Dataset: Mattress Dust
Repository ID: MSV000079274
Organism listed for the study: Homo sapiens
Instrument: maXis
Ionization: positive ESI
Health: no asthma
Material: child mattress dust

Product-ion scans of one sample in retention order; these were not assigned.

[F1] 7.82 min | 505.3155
Large (> 10 %): m/z 505.3148 503.3536
Small (≤ 10 %): m/z 133.0846 502.8062 502.3073 177.1132 166.0901 144.0764 289.1611 221.1367 463.2436 383.1174 297.0103 307.2603

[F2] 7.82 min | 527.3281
Large (> 10 %): m/z 527.3289
Small (≤ 10 %): m/z 524.8190 525.2970 524.3100 144.0745 289.1559 333.1871 177.1077 133.0865

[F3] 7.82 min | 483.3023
Large (> 10 %): m/z 483.3017
Small (≤ 10 %): m/z 480.2903 177.1103 133.0851 480.8040 481.2886 333.1858 144.0757

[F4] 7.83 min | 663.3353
Large (> 10 %): m/z 663.3345
Small (≤ 10 %): m/z 661.3942 543.3820 660.4086 659.9095 544.3907 561.3980 513.3010 505.3173 563.4028

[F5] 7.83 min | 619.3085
Large (> 10 %): m/z 619.3082
Small (≤ 10 %): m/z 499.3580 617.3714 615.8951 177.1125 169.1974 407.2037 539.3474

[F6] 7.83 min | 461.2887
Large (> 10 %): m/z 461.2864 459.3269 144.0741
Small (≤ 10 %): m/z 458.2780 333.1855 177.1069 458.7791 289.1623 435.1578 133.0871

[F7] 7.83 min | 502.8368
Large (> 10 %): m/z 144.0741 333.1915 166.0910 437.1580 133.0855 289.1591 177.1109 480.2952

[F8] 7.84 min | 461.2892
Large (> 10 %): m/z 461.2885 459.3279
Small (≤ 10 %): m/z 365.1520 333.1866 144.0753 459.2747

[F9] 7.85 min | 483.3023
Large (> 10 %): m/z 483.3027
Small (≤ 10 %): m/z 480.2993 480.7950 144.0750 177.1132 481.2752

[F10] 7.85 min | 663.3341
Large (> 10 %): m/z 663.3352
Small (≤ 10 %): m/z 661.3952 543.3862 544.3946 563.4180 561.3861 371.1636 660.4023 660.5095

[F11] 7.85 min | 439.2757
Large (> 10 %): m/z 439.2739 436.7676
Small (≤ 10 %): m/z 371.1597 437.2364 372.1623

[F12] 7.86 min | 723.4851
Large (> 10 %): m/z 723.4845
Small (≤ 10 %): m/z 144.0783 133.0851 247.2072 177.1103 188.1023 495.2559 291.2302 721.3973

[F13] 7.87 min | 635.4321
Large (> 10 %): m/z 635.4335
Small (≤ 10 %): m/z 133.0876 166.0868 268.2986 233.0682 144.0760 177.1076 178.1168 134.0897 348.2129 495.2527 461.7897 633.3759

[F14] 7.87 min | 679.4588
Large (> 10 %): m/z 679.4586
Small (≤ 10 %): m/z 177.1100 133.0861 144.0760 221.1385 188.0995 291.2317 371.1612 451.2259

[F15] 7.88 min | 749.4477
Large (> 10 %): m/z 749.4451
Small (≤ 10 %): m/z 133.0845 291.2311 649.4553 247.2045 650.4501 177.1115 144.0753 407.1984 495.2556 451.2288 747.4587 221.1404 166.0883

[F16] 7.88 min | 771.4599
Large (> 10 %): m/z 771.4584 768.5140
Small (≤ 10 %): m/z 769.5164 767.5037 247.2040 133.0856 177.1115 291.2378 539.2814 144.0793 135.0818 188.1051 210.1138 221.1348

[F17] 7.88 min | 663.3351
Large (> 10 %): m/z 663.3324 661.3911
Small (≤ 10 %): m/z 543.3882 659.8975 133.0846 544.3853 371.1594 166.1001

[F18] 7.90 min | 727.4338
Large (> 10 %): m/z 727.4337 724.4862 725.4894
Small (≤ 10 %): m/z 723.4799 649.4480 133.0851 144.0773 177.1078 166.0894 451.2227 232.1230 291.2285 247.2033 407.2095

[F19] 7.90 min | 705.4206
Large (> 10 %): m/z 705.4207 605.4194
Small (≤ 10 %): m/z 606.4250 133.0876 702.4170 703.3403 703.4197 607.4256 291.2308 144.0773 587.4088 177.1125 451.2238 289.1947

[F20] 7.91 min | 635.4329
Large (> 10 %): m/z 635.4320
Small (≤ 10 %): m/z 247.2051 407.2021 177.1124 133.0842 495.2525 633.3338

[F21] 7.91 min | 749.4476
Large (> 10 %): m/z 749.4469 649.4471 650.4517
Small (≤ 10 %): m/z 747.4604 133.0859 683.9224 651.4432 679.4623 747.1047 407.2022 247.2025 402.3509 691.8928 144.0750

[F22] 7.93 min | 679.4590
Large (> 10 %): m/z 679.4590
Small (≤ 10 %): m/z 247.2040 177.1103 166.0880 407.2032 291.2293 133.0838 144.0758 188.1008 175.0941 495.2550 121.0651 363.1794 408.2079

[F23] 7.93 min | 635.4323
Large (> 10 %): m/z 635.4340
Small (≤ 10 %): m/z 133.0874 247.2052 177.1143 291.2331 407.2052 451.2325 495.2530 221.1348 144.0743 363.1816 452.2327

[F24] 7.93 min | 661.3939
Large (> 10 %): m/z 661.3951
Small (≤ 10 %): m/z 658.8997 659.3928 144.0781 658.3814 133.0853 177.1089 408.2035 463.2558 407.2056 155.0991 248.2096 247.2042 121.0634

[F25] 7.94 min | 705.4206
Large (> 10 %): m/z 705.4199 605.4214 703.4220
Small (≤ 10 %): m/z 606.4227 133.0848 144.0760 635.4315 451.2346 607.4245 702.4240 495.2534 291.2303 639.8705 639.3691

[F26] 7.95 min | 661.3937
Large (> 10 %): m/z 661.3940
Small (≤ 10 %): m/z 659.3936 407.2057 166.0896 188.0974 659.8902 177.1078 144.0759 221.1327 133.0857 658.3734 226.1138 658.9054

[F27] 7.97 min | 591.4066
Large (> 10 %): m/z 591.4071
Small (≤ 10 %): m/z 133.0874 177.1102 247.2072 451.2238 144.0755 589.3162 407.2042 232.1275 589.3902 147.0791 149.1002

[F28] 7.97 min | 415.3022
Large (> 10 %): m/z 415.3025 295.2635
Small (≤ 10 %): m/z 281.2461 296.2642 282.2506 413.1932 283.2665

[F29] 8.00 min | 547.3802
Large (> 10 %): m/z 547.3807
Small (≤ 10 %): m/z 133.0853 451.2331 247.2038 144.0773 526.3110 407.2017 199.1015 291.2269 177.1173 121.0638

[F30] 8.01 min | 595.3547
Large (> 10 %): m/z 595.3552 593.4066 592.4099
Small (≤ 10 %): m/z 144.0752 227.1951 407.2050 592.8416

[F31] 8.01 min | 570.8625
Large (> 10 %): m/z 133.0864 166.0900 451.2275 227.1990 407.2099 177.1181 569.3078

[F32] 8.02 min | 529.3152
Large (> 10 %): m/z 529.3153
Small (≤ 10 %): m/z 247.2039 296.2915 526.8077 526.2960 527.3228 451.2353 466.2500 413.2700 284.1350 199.0977 407.2079 147.0767

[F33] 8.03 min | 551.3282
Large (> 10 %): m/z 551.3267 549.3835 548.3912
Small (≤ 10 %): m/z 548.8246 177.1100 111.0413 144.0747

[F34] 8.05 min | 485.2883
Large (> 10 %): m/z 485.2858
Small (≤ 10 %): m/z 155.0636 310.3145 199.0882 247.1986 401.1723 383.1547 481.2578 451.2319

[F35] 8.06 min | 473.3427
Large (> 10 %): m/z 473.3423 309.2765
Small (≤ 10 %): m/z 236.1498 310.2772 415.2935 280.2545

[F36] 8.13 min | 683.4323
Large (> 10 %): m/z 683.4323
Small (≤ 10 %): m/z 683.8912

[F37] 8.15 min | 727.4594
Large (> 10 %): m/z 727.4589
Small (≤ 10 %): m/z 133.0862

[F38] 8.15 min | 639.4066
Large (> 10 %): m/z 639.4059
Small (≤ 10 %): m/z 553.3017

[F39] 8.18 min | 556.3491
Large (> 10 %): m/z 556.3492
Small (≤ 10 %): m/z 553.3550 177.1112 333.1860 221.1362 133.0867 166.0875 377.2127 188.1009 334.1815 554.3656

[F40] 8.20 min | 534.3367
Large (> 10 %): m/z 534.3367
Small (≤ 10 %): m/z 166.0923 531.8303 333.1881 144.0763 531.3808 377.2141 525.2891 532.3395 289.1612 375.2004

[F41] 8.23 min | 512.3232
Large (> 10 %): m/z 512.3227
Small (≤ 10 %): m/z 509.3282 133.0859 509.8103 289.1628 144.0786 510.3309 177.1092 166.0898 134.0895

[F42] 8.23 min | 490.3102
Large (> 10 %): m/z 490.3105
Small (≤ 10 %): m/z 177.1124 487.8032 487.3552 133.0863 333.1871 487.3073 144.0755 465.7927 488.3597 481.2573 419.2208 488.3076 188.0965

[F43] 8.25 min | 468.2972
Large (> 10 %): m/z 468.2962
Small (≤ 10 %): m/z 465.3002 465.7899 333.1879 377.2146 466.2935 144.0769 289.1628 133.0863 233.0705 385.1785 177.1106 334.1881 420.2235

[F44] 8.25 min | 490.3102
Large (> 10 %): m/z 490.3089 488.3642 487.3586
Small (≤ 10 %): m/z 487.8021 133.0866 377.2135 333.1884 144.0743

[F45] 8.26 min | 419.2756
Large (> 10 %): m/z 419.2751 297.2775 298.2803
Small (≤ 10 %): m/z 293.1342 299.2850 417.3743 333.1644 416.3721 294.1391 127.0358 395.1775 142.0622 289.2041 155.0663

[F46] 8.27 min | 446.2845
Large (> 10 %): m/z 446.2844
Small (≤ 10 %): m/z 443.2717 133.0836 443.3275 443.7778 144.0748 177.1114 444.3279 311.3121 444.2831 437.2298 333.1885

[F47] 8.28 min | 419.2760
Large (> 10 %): m/z 419.2762 297.2776
Small (≤ 10 %): m/z 298.2813 293.1342 417.3752 333.1702 299.2823 171.0591 416.3718 271.1937 127.0372 142.0597 133.0858 277.0948

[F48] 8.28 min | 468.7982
Large (> 10 %): m/z 468.7974 466.3058
Small (≤ 10 %): m/z 385.1838 309.2874

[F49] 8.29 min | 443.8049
Large (> 10 %): m/z 310.3072 333.2015 377.2073 233.0677 121.0624 133.0843 441.3151 311.3180 397.2065 287.1457 144.0726

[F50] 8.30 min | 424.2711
Large (> 10 %): m/z 309.2780 424.2711 422.2649 421.2730 383.1819 385.1721
Small (≤ 10 %): m/z 278.0969 421.7647 233.0659 333.1876 321.1258 399.7537

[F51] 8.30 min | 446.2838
Large (> 10 %): m/z 446.2834 443.3319 444.3376
Small (≤ 10 %): m/z 443.7760

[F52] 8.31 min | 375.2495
Large (> 10 %): m/z 375.2486 284.2638 283.2633
Small (≤ 10 %): m/z 310.3094 249.1073 373.3503

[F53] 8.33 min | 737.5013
Large (> 10 %): m/z 737.5022

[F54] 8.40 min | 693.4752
Large (> 10 %): m/z 693.4753

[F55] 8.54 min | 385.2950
Large (> 10 %): m/z 385.2941 297.2787
Small (≤ 10 %): m/z 298.2818

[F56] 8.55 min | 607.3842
Large (> 10 %): m/z 607.3842 605.4189
Small (≤ 10 %): m/z 166.0894 333.1885 604.8721 133.0858 177.1124 375.1918 604.3685 144.0767

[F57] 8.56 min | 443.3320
Large (> 10 %): m/z 443.3329 309.2779 323.2924 310.2801
Small (≤ 10 %): m/z 325.3081 324.2978 311.2847 107.0845 385.2885

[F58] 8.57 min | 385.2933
Large (> 10 %): m/z 385.2924 297.2781
Small (≤ 10 %): m/z 298.2810

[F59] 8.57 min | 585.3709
Large (> 10 %): m/z 585.3705
Small (≤ 10 %): m/z 177.1109 582.8659 144.0759 333.1869 133.0861 377.2090 210.1114 289.1652 188.1030 583.3647 287.1498 221.1329 349.1833

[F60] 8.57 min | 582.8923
Large (> 10 %): m/z 333.1877 144.0758 133.0858 177.1109 166.0877 289.1653 377.2129 188.1044 569.3173 463.2435 331.1684 443.3001 227.2327 221.1374

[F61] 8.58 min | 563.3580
Large (> 10 %): m/z 563.3584 561.3957
Small (≤ 10 %): m/z 333.1841 144.0752 133.0848 166.0897 560.8527 177.1135 560.3481 377.2162 188.1025 427.2075 421.2394 561.8461

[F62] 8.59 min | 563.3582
Large (> 10 %): m/z 563.3568 561.3965
Small (≤ 10 %): m/z 560.8545 560.3491 144.0764 333.1863 166.0896 177.1105 133.0855 419.2263 377.2126 289.1635 427.2078 282.2745

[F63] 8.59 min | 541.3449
Large (> 10 %): m/z 541.3448
Small (≤ 10 %): m/z 538.8356 538.3392 333.1859 133.0855 166.0898 177.1098 539.3397 144.0755 377.2114 340.3183 188.1002 289.1616 341.3197

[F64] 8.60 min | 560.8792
Large (> 10 %): m/z 133.0858 177.1115 221.1352 289.1620 377.2109 144.0775 333.1868 188.1028 166.0901 265.1600 210.1160 331.1723 233.0692 419.2301

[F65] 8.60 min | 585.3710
Large (> 10 %): m/z 585.3695
Small (≤ 10 %): m/z 541.3386 144.0771 221.1299 333.1844

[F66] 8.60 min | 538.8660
Large (> 10 %): m/z 133.0848 144.0754 177.1113 333.1868 377.2143 166.0894 221.1353 289.1602 421.2392 188.1033 525.2822 178.1148 413.2787 340.3171

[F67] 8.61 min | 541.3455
Large (> 10 %): m/z 541.3451
Small (≤ 10 %): m/z 538.8390 144.0746 538.3362 177.1119 133.0855 539.3408 333.1856 221.1376 166.0873 377.2096 375.1985 463.2545 269.2469

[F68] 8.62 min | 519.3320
Large (> 10 %): m/z 519.3320
Small (≤ 10 %): m/z 517.3686 516.8240 133.0858 516.3206 333.1869 144.0758 177.1114 377.2115 188.1008 166.0901 221.1354 517.8224 413.2860

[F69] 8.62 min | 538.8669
Large (> 10 %): m/z 133.0877 177.1124 377.2165 188.1031 333.1859 166.0901 144.0744 289.1571 340.3249 233.0658 290.1680 155.0982 196.0803 525.2799

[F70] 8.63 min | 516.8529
Large (> 10 %): m/z 133.0860 144.0759 333.1874 177.1107 377.2154 166.0907 277.0952 289.1597 375.1944 221.1363 283.2633 494.3093 419.2209 421.2423

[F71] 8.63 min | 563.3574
Large (> 10 %): m/z 563.3572 561.3942
Small (≤ 10 %): m/z 282.2766 144.0751 333.1881 377.2148 560.8389 519.3311 427.2066 419.2275 505.3126

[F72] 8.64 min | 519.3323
Large (> 10 %): m/z 519.3322
Small (≤ 10 %): m/z 517.3704 516.8240 144.0757 133.0852 516.3199 333.1877 177.1120 377.2154 221.1385 289.1598 188.0985 331.1734 481.2576

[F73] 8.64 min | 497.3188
Large (> 10 %): m/z 497.3195
Small (≤ 10 %): m/z 494.8120 177.1118 133.0859 494.3094 333.1893 144.0762 377.2128 419.2231 289.1617 166.0872 495.3189 495.8127 221.1361

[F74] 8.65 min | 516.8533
Large (> 10 %): m/z 144.0757 333.1883 377.2127 133.0854 289.1607 177.1123 221.1375 421.2433 166.0903 188.1012 265.1628 189.0407 494.3146 385.2600

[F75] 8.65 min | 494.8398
Large (> 10 %): m/z 177.1115 333.1860 133.0861 144.0764 377.2134 289.1584 166.0885 221.1358 421.2433 419.2242 385.2573 481.2603 375.2006 331.1722

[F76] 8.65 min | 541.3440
Large (> 10 %): m/z 541.3452
Small (≤ 10 %): m/z 283.2587 133.0873 538.8378 261.1278 144.0726 377.2162

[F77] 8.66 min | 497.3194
Large (> 10 %): m/z 497.3180
Small (≤ 10 %): m/z 494.8109 333.1863 494.3073 133.0857 144.0750 377.2131 177.1100 166.0887 495.3174 375.1991 481.2591 178.1124 189.0431

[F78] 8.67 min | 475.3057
Large (> 10 %): m/z 475.3047
Small (≤ 10 %): m/z 473.3418 472.2945 472.7973 333.1876 133.0851 177.1115 144.0748 377.2108 421.2395 311.2915 166.0884 289.1605 221.1348

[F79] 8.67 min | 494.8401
Large (> 10 %): m/z 133.0847 177.1112 333.1861 144.0765 166.0886 289.1582 377.2120 334.1863 221.1349 481.2621 472.2870 419.2206 188.1010 233.0682

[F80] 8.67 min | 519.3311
Large (> 10 %): m/z 519.3291 517.3691 282.2742
Small (≤ 10 %): m/z 333.1847 133.0853 177.1054 401.2280 188.1011 516.3245 516.8217 144.0745

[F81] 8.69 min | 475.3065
Large (> 10 %): m/z 475.3051
Small (≤ 10 %): m/z 473.3416 472.7949 472.2940 166.0873 377.2160 133.0858 177.1099 144.0751 289.1602 277.0977 333.1857 463.2443 375.1997

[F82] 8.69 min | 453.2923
Large (> 10 %): m/z 453.2915
Small (≤ 10 %): m/z 450.7838 450.2809 451.2812 133.0858 333.1930 166.0889 375.1967 277.0925 419.2289 177.1112 429.2697 369.2919 144.0776

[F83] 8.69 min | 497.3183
Large (> 10 %): m/z 497.3171
Small (≤ 10 %): m/z 144.0759 494.8175 495.3102 494.3126 177.1080 166.0885 133.0841 233.0641

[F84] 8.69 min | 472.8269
Large (> 10 %): m/z 471.2334 133.0857 144.0762 177.1103 142.9382 333.1882 233.0670 377.2083 450.2808 289.1616 419.2209 199.0936 221.1366 189.0452

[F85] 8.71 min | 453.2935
Large (> 10 %): m/z 453.2909
Small (≤ 10 %): m/z 450.7834 450.2816 133.0862 451.2841 369.2983 177.1118 189.0421 333.1848 437.2382 166.0837 144.0762 251.0764 277.0917

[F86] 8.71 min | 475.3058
Large (> 10 %): m/z 475.3047 473.3405
Small (≤ 10 %): m/z 333.1884 472.2982 472.7903 177.1125 144.0744 233.0604 473.2545 133.0872 166.0889 375.1968 261.1223 421.2394

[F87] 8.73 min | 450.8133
Large (> 10 %): m/z 369.2950 370.2991 177.1113
Small (≤ 10 %): m/z 133.0859 333.1863 189.0415 277.0936 144.0756 233.0690 428.2704 207.0531 145.0188 399.2718 419.2292

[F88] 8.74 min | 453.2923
Large (> 10 %): m/z 453.2915
Small (≤ 10 %): m/z 450.7863 233.0697 370.3011 450.2850 369.2867 177.1122 428.2808 144.0764 311.1866 437.2299

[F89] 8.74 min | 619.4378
Large (> 10 %): m/z 619.4383
Small (≤ 10 %): m/z 406.2511

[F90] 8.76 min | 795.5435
Large (> 10 %): m/z 795.5431
Small (≤ 10 %): m/z 406.7693

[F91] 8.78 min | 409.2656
Large (> 10 %): m/z 409.2692 407.2671 406.7562 323.2921 145.0178 163.0275 277.0996 233.0674 384.2401 406.2588
